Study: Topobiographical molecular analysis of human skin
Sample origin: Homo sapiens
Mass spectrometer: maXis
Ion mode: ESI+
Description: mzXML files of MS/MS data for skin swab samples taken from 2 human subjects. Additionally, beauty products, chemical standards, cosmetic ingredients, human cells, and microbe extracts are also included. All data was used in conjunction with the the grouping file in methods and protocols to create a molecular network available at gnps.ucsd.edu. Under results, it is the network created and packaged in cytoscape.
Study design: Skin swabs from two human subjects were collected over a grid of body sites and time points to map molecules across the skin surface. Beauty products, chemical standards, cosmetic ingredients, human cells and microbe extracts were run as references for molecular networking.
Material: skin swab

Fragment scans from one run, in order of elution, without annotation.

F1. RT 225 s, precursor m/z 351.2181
abundant [>25%]: 349.197, 157.107, 180.095, 333.128, 336.099, 336.238

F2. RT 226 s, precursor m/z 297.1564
abundant [>25%]: 279.135, 257.246, 237.090, 275.253, 223.072, 280.139, 261.129, 165.069, 99.080 | less abundant [5-25%]: 191.087

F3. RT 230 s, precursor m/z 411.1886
abundant [>25%]: 217.083 | less abundant [5-25%]: 223.080, 219.086, 218.086, 287.059, 243.156, 232.081, 129.091, 356.092, 136.930

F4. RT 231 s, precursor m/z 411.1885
abundant [>25%]: 217.083 | less abundant [5-25%]: 218.088, 409.215, 223.079, 305.053

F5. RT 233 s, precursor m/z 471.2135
abundant [>25%]: 309.147, 310.152 | less abundant [5-25%]: 235.077, 107.049, 175.074, 105.070, 137.060, 469.206, 261.105, 179.077

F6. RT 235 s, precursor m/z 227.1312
abundant [>25%]: 163.938, 127.113, 167.068, 205.149, 162.009, 207.135, 225.152, 100.932, 163.142, 181.080

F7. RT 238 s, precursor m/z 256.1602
abundant [>25%]: 163.076 | less abundant [5-25%]: 105.034, 164.078, 239.126, 131.102, 103.078, 106.038 | low abundance [<5%]: 117.091, 125.097, 149.132

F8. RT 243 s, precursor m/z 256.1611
abundant [>25%]: 163.075, 105.033, 117.090 | less abundant [5-25%]: 164.078, 106.034, 103.076, 239.128, 142.136 | low abundance [<5%]: 139.116, 215.979

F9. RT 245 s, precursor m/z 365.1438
abundant [>25%]: 128.065, 167.070, 269.082, 335.269, 345.133, 225.110, 249.148, 209.118, 323.088, 363.223

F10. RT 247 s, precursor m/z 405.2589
abundant [>25%]: 387.237, 245.138, 227.125 | less abundant [5-25%]: 369.227, 388.238, 171.100, 217.145, 277.211, 293.212, 189.110

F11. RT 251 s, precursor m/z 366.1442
abundant [>25%]: 345.133, 249.145, 215.071, 249.085, 349.198, 218.129, 308.962, 347.160, 350.207, 151.031

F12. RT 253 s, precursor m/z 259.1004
abundant [>25%]: 103.076, 257.246, 153.128, 202.049, 107.085, 225.146, 256.813, 104.080, 139.106, 257.290

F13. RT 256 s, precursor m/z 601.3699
abundant [>25%]: 283.169, 107.049 | less abundant [5-25%]: 284.173, 365.131, 147.080, 189.125, 460.269, 129.075, 239.130, 285.169

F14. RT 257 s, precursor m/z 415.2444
abundant [>25%]: 227.127, 171.102, 189.111, 397.217 | less abundant [5-25%]: 228.127, 125.094, 167.073, 97.119, 209.003, 231.119

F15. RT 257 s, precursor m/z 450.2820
abundant [>25%]: 415.230, 227.129, 245.136, 416.235 | less abundant [5-25%]: 397.224, 398.235, 125.096, 228.134, 171.100, 405.146

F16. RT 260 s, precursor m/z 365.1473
abundant [>25%]: 363.203, 243.098, 197.086, 163.101, 277.218, 328.193, 184.068, 345.188, 133.104, 187.063

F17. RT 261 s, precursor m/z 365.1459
abundant [>25%]: 363.207, 105.068, 315.200, 219.090, 319.190, 357.121, 205.087, 267.162, 232.063, 153.054

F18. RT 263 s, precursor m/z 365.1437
abundant [>25%]: 317.148, 297.106, 363.210, 305.721, 168.924, 305.085, 95.083, 233.079, 165.055, 195.096

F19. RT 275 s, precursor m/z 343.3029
abundant [>25%]: 240.231, 163.074 | less abundant [5-25%]: 241.237, 105.034

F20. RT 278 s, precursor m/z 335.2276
abundant [>25%]: 333.159, 135.033, 159.076, 225.092, 333.315, 107.085, 149.054, 291.193, 333.197, 261.110

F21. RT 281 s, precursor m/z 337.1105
abundant [>25%]: 335.217, 110.064, 311.196, 320.282, 317.127, 248.092, 155.101, 335.180

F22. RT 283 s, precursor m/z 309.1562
abundant [>25%]: 133.064, 185.097, 277.122, 137.060, 162.067, 107.048, 161.057, 267.103, 131.051, 235.071

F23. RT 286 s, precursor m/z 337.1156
abundant [>25%]: 335.217, 151.093, 217.973, 249.079, 159.072, 225.111, 254.128, 293.090 | less abundant [5-25%]: 335.137

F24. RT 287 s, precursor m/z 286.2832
abundant [>25%]: 268.263, 269.264, 125.095, 135.112, 145.121, 153.091, 267.262, 163.076, 223.066, 103.076

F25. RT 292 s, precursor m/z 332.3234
abundant [>25%]: 149.059, 270.281, 330.203, 178.989, 191.079, 75.010, 227.114, 313.139, 132.980, 205.127

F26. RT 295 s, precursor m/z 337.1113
abundant [>25%]: 129.089, 206.065, 335.202, 103.054, 202.114, 251.091, 321.165, 211.090, 95.085, 133.095

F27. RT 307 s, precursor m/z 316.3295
abundant [>25%]: 149.059, 105.033, 112.130, 91.051, 203.031, 250.160, 106.085, 243.212, 246.232, 247.062

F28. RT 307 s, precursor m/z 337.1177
abundant [>25%]: 335.218, 125.095, 223.134, 155.147, 203.173, 241.111, 295.060, 190.058, 231.019, 123.082

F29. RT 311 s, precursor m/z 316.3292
abundant [>25%]: 149.059 | less abundant [5-25%]: 105.034, 225.105, 238.092, 106.083, 152.152, 297.202, 185.035, 186.042, 115.054

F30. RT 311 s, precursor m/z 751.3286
abundant [>25%]: 437.193, 438.197 | less abundant [5-25%]: 338.104, 439.202, 252.034, 707.629, 335.189, 337.106, 292.960, 312.119

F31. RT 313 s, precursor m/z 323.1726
abundant [>25%]: 285.277, 107.051, 177.092, 229.122, 176.081, 147.082, 303.288, 161.058, 133.062, 321.109

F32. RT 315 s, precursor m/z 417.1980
abundant [>25%]: 119.085, 415.212 | less abundant [5-25%]: 120.090, 117.071, 147.067, 133.068, 91.051, 135.079, 107.085, 103.052

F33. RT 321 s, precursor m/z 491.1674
abundant [>25%]: 334.096 | less abundant [5-25%]: 475.105, 149.059, 335.099, 105.033, 476.107, 197.010, 371.080, 285.060 | low abundance [<5%]: 336.092

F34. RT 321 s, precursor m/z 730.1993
abundant [>25%]: 434.077, 416.066, 149.059, 435.077 | less abundant [5-25%]: 215.022, 197.011, 417.070, 105.034, 338.107, 337.101

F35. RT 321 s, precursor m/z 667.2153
abundant [>25%]: 353.077, 354.080 | less abundant [5-25%]: 355.078, 105.032, 337.104, 451.229, 510.565, 515.216, 160.998, 356.083

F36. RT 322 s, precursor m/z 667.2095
abundant [>25%]: 353.078 | less abundant [5-25%]: 354.081, 355.079, 286.184, 665.296 | low abundance [<5%]: 247.084, 429.206, 350.197

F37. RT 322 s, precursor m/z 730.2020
abundant [>25%]: 434.075, 416.064, 149.059, 435.077, 417.065, 179.000 | less abundant [5-25%]: 105.034, 160.991, 436.078, 266.063

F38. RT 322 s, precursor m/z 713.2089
abundant [>25%]: 399.072, 417.084, 149.059, 400.078 | less abundant [5-25%]: 267.055, 337.101, 160.989, 285.062, 215.024, 167.107

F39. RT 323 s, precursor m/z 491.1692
abundant [>25%]: 334.096 | less abundant [5-25%]: 149.058, 475.109, 335.097, 285.063, 105.033, 371.073, 179.002 | low abundance [<5%]: 334.771, 197.011

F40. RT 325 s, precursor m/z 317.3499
abundant [>25%]: 149.059 | less abundant [5-25%]: 105.032, 150.062, 106.036, 141.957, 109.098, 181.163, 279.231, 299.083 | low abundance [<5%]: 159.965

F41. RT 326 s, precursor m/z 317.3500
abundant [>25%]: 149.059 | less abundant [5-25%]: 150.064, 279.231, 177.087, 105.031, 212.086, 245.228, 139.010, 207.171, 155.104

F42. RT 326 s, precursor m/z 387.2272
abundant [>25%]: 191.106, 237.150, 173.095 | less abundant [5-25%]: 135.081, 117.067, 147.082, 192.106, 334.272, 145.062, 157.072

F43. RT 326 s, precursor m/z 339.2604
abundant [>25%]: 337.104 | less abundant [5-25%]: 212.086, 246.229 | low abundance [<5%]: 321.204, 213.090, 96.965, 97.970, 302.258

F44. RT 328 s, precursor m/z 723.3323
abundant [>25%]: 337.105 | less abundant [5-25%]: 338.110, 409.197, 225.161, 565.182, 286.170, 296.952, 568.230, 576.301, 321.026

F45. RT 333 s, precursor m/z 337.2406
abundant [>25%]: 286.154, 320.200, 278.096, 115.981, 297.943, 229.125, 261.062, 319.288

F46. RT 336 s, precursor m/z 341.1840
abundant [>25%]: 191.106, 133.064 | less abundant [5-25%]: 325.144, 135.079, 173.096, 192.110, 105.069, 147.079, 163.075, 145.062

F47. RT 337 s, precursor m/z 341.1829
abundant [>25%]: 191.105, 325.141 | less abundant [5-25%]: 326.140, 163.076, 173.097, 135.079, 327.150, 105.034, 192.110, 151.002

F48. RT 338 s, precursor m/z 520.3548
abundant [>25%]: 184.072, 104.107, 498.483 | less abundant [5-25%]: 125.002, 121.098, 502.323, 323.174, 292.994, 366.191, 267.061

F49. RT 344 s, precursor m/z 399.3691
abundant [>25%]: 296.294, 297.297 | less abundant [5-25%]: 191.107, 209.117, 219.184 | low abundance [<5%]: 237.191, 296.366, 115.052, 252.176, 312.155

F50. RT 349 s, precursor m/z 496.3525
abundant [>25%]: 125.000, 184.072, 104.106, 311.299, 144.096, 207.142, 432.830, 107.085, 254.153, 125.097

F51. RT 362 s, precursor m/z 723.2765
abundant [>25%]: 381.110 | less abundant [5-25%]: 382.112, 383.110, 105.033, 384.107 | low abundance [<5%]: 495.711

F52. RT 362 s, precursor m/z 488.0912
abundant [>25%]: 338.044, 163.074, 471.328 | less abundant [5-25%]: 339.054, 105.031, 295.036, 323.020, 428.152, 130.053, 473.358

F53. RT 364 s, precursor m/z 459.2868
abundant [>25%]: 191.106 | less abundant [5-25%]: 135.080, 105.034, 192.107, 323.162, 163.076, 173.095, 338.043, 164.077, 309.206

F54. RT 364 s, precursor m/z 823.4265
abundant [>25%]: 481.254, 365.134, 482.259 | less abundant [5-25%]: 483.264, 366.137, 478.032 | low abundance [<5%]: 367.144, 163.076, 325.863, 485.165

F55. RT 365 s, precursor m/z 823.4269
abundant [>25%]: 481.255, 365.136, 482.259 | less abundant [5-25%]: 366.136, 482.084, 115.109, 125.099, 509.047, 688.080 | low abundance [<5%]: 175.129

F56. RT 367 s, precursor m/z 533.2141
abundant [>25%]: 362.128, 363.129 | less abundant [5-25%]: 163.075, 105.034, 503.132, 399.109, 504.138, 400.116, 511.010, 365.131

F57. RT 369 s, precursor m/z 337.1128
abundant [>25%]: 335.216, 149.093, 161.096, 151.049, 260.959, 317.286, 214.940, 313.060

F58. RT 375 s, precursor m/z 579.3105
abundant [>25%]: 301.141 | less abundant [5-25%]: 302.146, 366.134, 303.143, 333.226, 279.154, 399.661, 437.267, 258.163, 444.544

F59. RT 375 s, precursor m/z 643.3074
abundant [>25%]: 365.134, 366.138 | less abundant [5-25%]: 279.048, 420.890, 425.684, 641.409, 213.134, 363.241, 223.128, 425.335

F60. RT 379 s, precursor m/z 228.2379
abundant [>25%]: 163.938, 181.949, 186.956, 169.107, 166.999, 191.915, 195.101, 205.948, 114.972, 115.037

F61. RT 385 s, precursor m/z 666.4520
abundant [>25%]: 184.072 | less abundant [5-25%]: 185.074, 125.003, 337.110, 436.719, 663.454, 630.841, 104.110, 177.167, 486.336

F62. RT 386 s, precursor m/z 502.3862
abundant [>25%]: 485.346, 359.204 | less abundant [5-25%]: 486.345, 133.082, 360.213, 235.129, 287.187, 163.106, 338.100, 129.962

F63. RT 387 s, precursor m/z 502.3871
abundant [>25%]: 485.346, 359.207 | less abundant [5-25%]: 291.232, 486.346, 133.086, 360.212, 209.116, 307.263, 167.102, 335.260

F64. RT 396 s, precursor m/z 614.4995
abundant [>25%]: 597.459, 598.462, 133.087, 415.256, 265.160, 239.139, 177.112, 221.135, 189.168, 238.083

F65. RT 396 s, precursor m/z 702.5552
abundant [>25%]: 685.504, 221.137, 365.136, 109.104, 227.134, 205.147, 133.084, 415.250, 664.019, 177.110

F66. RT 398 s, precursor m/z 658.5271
abundant [>25%]: 641.481, 459.263, 642.483, 643.487, 271.262, 201.137 | less abundant [5-25%]: 233.173, 372.246, 626.877, 223.152

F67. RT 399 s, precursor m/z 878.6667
abundant [>25%]: 863.617, 133.083, 407.176, 555.356, 141.114, 277.151, 420.877, 480.988, 499.356, 513.318

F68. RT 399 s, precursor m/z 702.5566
abundant [>25%]: 685.501, 503.315, 207.142, 365.143, 684.367 | less abundant [5-25%]: 89.057, 234.139, 313.163, 686.515, 628.157

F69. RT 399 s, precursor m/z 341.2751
abundant [>25%]: 163.074 | less abundant [5-25%]: 105.031, 339.105, 206.013, 251.946, 263.237, 119.089, 339.325, 164.081

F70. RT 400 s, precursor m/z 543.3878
abundant [>25%]: 310.169, 267.161, 155.097, 354.199, 311.188, 499.991, 539.877, 541.345, 182.115, 480.474

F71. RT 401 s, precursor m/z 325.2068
abundant [>25%]: 285.276, 268.269, 303.296 | less abundant [5-25%]: 267.261, 269.130, 121.100, 286.305, 123.118, 152.943, 217.844

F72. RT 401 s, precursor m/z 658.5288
abundant [>25%]: 641.484, 644.493, 459.275, 177.113 | less abundant [5-25%]: 642.491, 460.284, 455.352, 292.926, 133.090, 145.097

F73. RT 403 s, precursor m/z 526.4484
abundant [>25%]: 509.407, 327.200 | less abundant [5-25%]: 510.410, 177.110, 183.208, 265.170, 310.168, 133.086, 221.141, 511.413

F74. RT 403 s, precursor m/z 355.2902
abundant [>25%]: 154.131, 331.307, 223.170, 144.096, 221.134, 310.236, 333.302

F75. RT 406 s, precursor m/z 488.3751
abundant [>25%]: 291.169, 486.393, 300.143, 325.785, 147.976, 345.015, 360.710, 369.967, 100.952, 342.913

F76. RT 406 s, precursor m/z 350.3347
abundant [>25%]: 151.096, 333.300 | less abundant [5-25%]: 133.087, 127.146, 152.099, 334.295, 239.035, 294.043, 123.117, 223.913

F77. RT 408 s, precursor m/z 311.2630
abundant [>25%]: 165.131, 279.230, 143.121, 204.987, 155.003, 123.117, 249.239, 244.034, 277.976

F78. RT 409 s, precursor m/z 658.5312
abundant [>25%]: 641.479, 460.283, 642.492 | less abundant [5-25%]: 509.406, 221.136, 181.126, 272.265, 389.236, 319.219, 459.271

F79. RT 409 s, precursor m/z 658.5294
abundant [>25%]: 641.485, 221.138, 177.111, 642.486, 265.162, 133.083, 459.274, 643.488, 125.131, 319.197

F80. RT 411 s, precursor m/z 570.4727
abundant [>25%]: 553.430, 371.226 | less abundant [5-25%]: 554.436, 133.085, 177.111, 221.137, 271.262, 567.346, 327.207, 315.288

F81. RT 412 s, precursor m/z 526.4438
abundant [>25%]: 509.402, 327.202, 510.409, 177.113 | less abundant [5-25%]: 133.085, 315.288, 328.208, 283.183, 183.209, 265.167

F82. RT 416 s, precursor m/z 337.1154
abundant [>25%]: 146.069, 253.871, 296.065, 320.189, 301.249, 314.121, 177.127, 291.166

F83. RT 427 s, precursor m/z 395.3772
abundant [>25%]: 145.101, 159.117, 131.080, 213.162, 133.099, 151.149, 195.119, 371.805, 119.086, 152.148

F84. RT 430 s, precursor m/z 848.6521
abundant [>25%]: 229.135, 804.595, 562.864, 831.600, 436.889, 97.102, 329.297, 718.289, 736.256, 269.050

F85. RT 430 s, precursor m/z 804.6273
abundant [>25%]: 133.087, 788.581, 244.165, 524.942, 787.574, 199.093, 491.757, 177.115, 215.124, 295.146

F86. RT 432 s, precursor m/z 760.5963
abundant [>25%]: 743.563, 177.113, 184.071, 153.017, 641.044, 283.168, 564.917, 675.120, 383.212, 171.101

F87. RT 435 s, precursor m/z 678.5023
abundant [>25%]: 366.137, 365.135, 675.526, 315.207, 254.134, 330.217, 177.111, 329.210, 221.134, 265.151

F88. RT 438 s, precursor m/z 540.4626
abundant [>25%]: 523.422, 524.417 | less abundant [5-25%]: 133.086, 327.200, 177.112, 329.304, 525.430, 134.108, 479.393, 507.363

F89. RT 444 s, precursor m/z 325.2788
abundant [>25%]: 285.276, 303.285 | less abundant [5-25%]: 137.137, 286.272, 163.002, 267.266, 317.300, 223.125, 268.271, 215.141

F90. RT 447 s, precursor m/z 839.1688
abundant [>25%]: 233.177, 836.957, 117.091, 358.268, 371.234, 422.343, 173.151, 245.147, 175.130, 232.199

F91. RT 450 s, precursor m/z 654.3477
abundant [>25%]: 637.303, 337.023, 638.306 | less abundant [5-25%]: 147.117, 393.079, 582.252, 227.043, 581.239, 639.311, 337.102

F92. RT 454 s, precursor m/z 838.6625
abundant [>25%]: 231.195, 115.110, 173.155, 387.276, 203.175, 117.091, 609.930, 521.372, 290.237, 535.425

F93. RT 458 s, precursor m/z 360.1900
abundant [>25%]: 163.074 | less abundant [5-25%]: 105.033, 164.077, 358.276, 315.236, 205.025, 97.100, 106.036, 209.118, 333.229

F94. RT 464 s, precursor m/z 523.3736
abundant [>25%]: 521.208, 521.342, 521.377, 191.109, 330.698, 95.081, 467.137, 453.280, 421.355, 195.123

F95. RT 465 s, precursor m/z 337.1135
abundant [>25%]: 315.066, 213.044, 238.062, 151.096, 127.989, 183.144, 267.103, 303.673, 164.998, 335.216

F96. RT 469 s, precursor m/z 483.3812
abundant [>25%]: 480.388, 435.363, 227.127, 239.150, 109.102, 153.086, 356.317, 465.350, 97.102, 189.171

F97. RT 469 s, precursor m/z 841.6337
abundant [>25%]: 838.633, 839.135, 839.637 | less abundant [5-25%]: 175.130, 173.153, 837.586, 117.091, 830.615, 838.925, 833.566

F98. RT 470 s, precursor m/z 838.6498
abundant [>25%]: 173.155, 115.112, 117.092, 231.194, 429.282, 233.177, 124.078 | less abundant [5-25%]: 832.613, 99.082, 563.373

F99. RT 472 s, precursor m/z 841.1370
abundant [>25%]: 838.633, 839.136, 173.152, 839.637 | less abundant [5-25%]: 117.090, 231.197, 483.372, 839.532, 291.208, 347.284

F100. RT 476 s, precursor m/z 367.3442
abundant [>25%]: 365.135 | less abundant [5-25%]: 367.339, 344.078 | low abundance [<5%]: 107.085, 157.102, 129.984, 200.146

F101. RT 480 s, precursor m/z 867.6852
abundant [>25%]: 115.109, 173.152, 175.131, 231.194, 458.003, 378.266, 345.210, 367.871, 621.855, 668.452

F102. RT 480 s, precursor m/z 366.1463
abundant [>25%]: 243.110

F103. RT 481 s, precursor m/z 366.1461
abundant [>25%]: 243.098, 158.961

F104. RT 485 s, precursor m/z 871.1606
abundant [>25%]: 867.654, 868.658, 868.160, 173.152 | less abundant [5-25%]: 117.089, 233.172, 869.150, 860.144, 231.192, 261.708

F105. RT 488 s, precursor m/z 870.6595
abundant [>25%]: 867.655, 868.158, 868.660 | less abundant [5-25%]: 173.155, 231.194, 115.110, 232.192, 289.233, 117.094, 869.089

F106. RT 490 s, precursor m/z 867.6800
abundant [>25%]: 173.152, 231.196, 115.112, 175.133, 174.156, 117.093, 289.233 | less abundant [5-25%]: 865.535, 176.135, 660.464

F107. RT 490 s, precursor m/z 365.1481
abundant [>25%]: 349.320, 129.089, 178.089, 158.966, 243.099, 223.158, 347.279

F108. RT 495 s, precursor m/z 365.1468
abundant [>25%]: 113.134, 252.881, 233.006, 249.032, 326.129, 358.227

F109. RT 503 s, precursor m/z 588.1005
abundant [>25%]: 586.098, 586.433, 580.426, 584.778, 173.155 | less abundant [5-25%]: 580.760, 342.255, 582.086, 269.715, 584.451

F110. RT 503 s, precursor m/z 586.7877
abundant [>25%]: 581.095, 580.760, 233.172, 272.197, 580.424, 301.213, 578.777, 580.116, 579.442, 579.117

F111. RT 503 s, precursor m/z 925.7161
abundant [>25%]: 922.011, 923.010 | less abundant [5-25%]: 924.019

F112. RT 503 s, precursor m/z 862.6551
abundant [>25%]: 859.645, 859.144, 860.144, 173.152, 175.130, 117.090, 233.174 | less abundant [5-25%]: 231.196, 860.660, 407.297

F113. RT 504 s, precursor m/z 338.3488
abundant [>25%]: 303.308, 121.063, 209.188, 95.087, 296.298, 161.129, 135.112, 195.165, 114.093, 149.133

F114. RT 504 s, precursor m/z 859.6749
abundant [>25%]: 173.152, 115.111, 231.193, 117.092, 233.174, 298.743, 327.759, 356.783 | less abundant [5-25%]: 269.716, 175.133

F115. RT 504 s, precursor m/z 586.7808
abundant [>25%]: 580.421, 580.757, 578.766, 584.447, 579.442, 214.154, 581.095, 579.107, 269.717, 584.776

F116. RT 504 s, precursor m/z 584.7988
abundant [>25%]: 580.425, 243.177, 579.443, 579.103, 578.772, 173.154, 580.760, 233.175, 115.110, 301.718

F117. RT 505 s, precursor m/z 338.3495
abundant [>25%]: 184.889, 321.315, 303.312, 181.201, 121.098, 170.151, 205.053, 253.884, 125.130, 254.258

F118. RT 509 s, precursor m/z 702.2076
abundant [>25%]: 700.531 | less abundant [5-25%]: 231.193, 695.521, 697.164, 694.851, 233.174, 696.506, 173.153, 697.179, 117.092
